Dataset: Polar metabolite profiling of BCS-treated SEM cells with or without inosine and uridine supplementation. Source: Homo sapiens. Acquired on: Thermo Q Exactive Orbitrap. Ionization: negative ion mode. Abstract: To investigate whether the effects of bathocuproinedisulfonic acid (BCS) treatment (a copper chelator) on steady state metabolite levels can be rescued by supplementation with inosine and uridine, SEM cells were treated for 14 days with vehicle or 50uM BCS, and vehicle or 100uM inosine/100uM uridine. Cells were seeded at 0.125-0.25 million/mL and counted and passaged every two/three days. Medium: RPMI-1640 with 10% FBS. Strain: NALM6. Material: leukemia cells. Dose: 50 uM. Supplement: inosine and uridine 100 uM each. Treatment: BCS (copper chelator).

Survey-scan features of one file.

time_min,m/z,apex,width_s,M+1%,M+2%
8.77,192.989,4.0e5,14,-,-
8.77,401.990,3.7e5,10,-,-
8.77,365.002,3.7e5,13,-,-
8.77,388.995,3.2e5,11,-,-
8.77,366.068,2.8e5,20,-,-
8.77,146.044,2.4e5,5,-,-
8.77,168.044,2.3e5,7,-,-
8.79,364.037,6.2e5,30,-,-
8.79,487.200,5.9e5,24,-,-
8.79,214.986,4.9e5,24,-,-
8.79,515.033,4.1e5,7,-,-
8.79,395.083,2.6e5,20,-,-
8.79,199.026,2.4e5,18,-,-
8.79,86.761,1.7e5,9,-,-
8.81,475.066,8.7e5,18,-,-
8.81,311.168,8.3e5,33,-,-
8.81,431.077,7.5e5,23,-,-
8.81,152.997,4.5e5,18,-,-
8.81,175.057,3.6e5,6,-,-
8.81,297.153,2.3e5,50,-,-
8.81,541.034,2.3e5,11,-,-
8.81,308.981,2.0e5,26,-,-
8.83,363.057,9.4e5,16,-,-
8.83,152.990,8.1e5,29,-,-
8.83,339.200,5.7e5,32,-,-
8.83,397.964,5.3e5,15,-,-
8.83,351.006,4.8e5,9,-,-
8.83,350.047,4.1e5,21,-,-
8.83,488.073,3.9e5,14,-,-
8.83,396.971,3.7e5,31,-,-
8.83,212.963,3.2e5,17,-,-
8.83,300.048,2.2e5,6,-,-
8.83,130.052,1.8e5,16,-,-
8.85,96.970,1.3e6,14,-,-
8.85,489.069,9.2e5,30,-,-
8.85,335.062,8.1e5,17,-,-
8.85,291.083,5.3e5,10,-,-
8.85,205.036,3.8e5,17,-,-
8.85,202.037,3.0e5,15,-,-
8.85,152.036,2.5e5,13,-,-
8.85,346.030,2.5e5,10,-,-
8.85,356.028,2.4e5,9,-,-
8.85,263.041,2.0e5,13,-,-
8.85,198.986,1.9e5,7,-,-
8.85,379.006,1.3e5,10,-,-
8.87,275.041,9.9e5,35,-,-
8.87,248.984,6.3e5,15,-,-
8.87,371.019,5.6e5,16,-,-
8.87,86.001,5.0e5,8,-,-
8.87,166.056,3.3e5,30,-,-
8.87,389.033,3.1e5,21,-,-
8.87,476.071,3.0e5,8,-,-
8.87,96.960,2.8e5,11,-,-
8.87,329.051,1.8e5,18,-,-
8.87,251.041,1.6e5,17,-,-
8.87,322.980,1.6e5,33,-,-
8.89,175.088,1.7e6,14,-,-
8.89,361.022,6.6e5,12,-,-
8.89,377.042,6.0e5,15,-,-
8.89,102.020,3.1e5,7,-,-
8.89,98.967,3.0e5,37,-,-
8.89,112.005,2.4e5,17,-,-
8.89,402.987,2.1e5,7,-,-
8.89,108.005,2.1e5,16,-,-
8.89,113.037,2.0e5,9,-,-
8.91,461.074,1.7e6,33,-,-
8.91,505.064,5.4e5,43,-,-
8.91,437.083,4.1e5,15,-,-
8.91,381.981,3.5e5,25,-,-
8.91,423.078,3.4e5,16,-,-
8.91,499.060,3.1e5,14,-,-
8.91,166.016,3.0e5,7,-,-
8.91,449.074,2.5e5,8,-,-
8.91,409.008,2.1e5,24,-,-
8.91,297.883,2.1e5,15,-,-
8.93,201.022,8.1e5,32,-,-
8.93,619.098,5.6e5,15,40,-
8.93,428.027,5.1e5,10,-,-
8.93,215.978,3.4e5,38,-,-
8.94,110.026,1.1e6,164,-,-
8.94,80.965,9.1e5,198,-,-
8.94,319.048,4.0e5,25,-,-
8.94,663.133,3.3e5,12,-,-
8.94,467.084,3.1e5,23,-,-
8.94,273.006,2.0e5,13,-,-
8.94,458.039,1.5e5,13,-,-
8.94,336.327,1.5e5,10,-,-
8.94,143.109,1.3e5,10,-,-
8.96,319.031,1.8e6,14,15,-
8.96,477.068,6.8e5,17,-,-
8.96,487.099,6.5e5,13,-,-
8.96,221.031,2.7e5,8,-,-
8.96,453.015,2.4e5,10,-,-
8.96,309.046,1.8e5,9,-,-
8.96,362.053,1.2e5,8,-,-
8.98,495.079,1.2e6,15,14,-
8.98,323.029,8.2e5,12,-,-
8.98,189.041,3.7e5,12,-,-
8.98,494.082,3.5e5,17,-,-
8.98,219.052,3.0e5,23,-,-
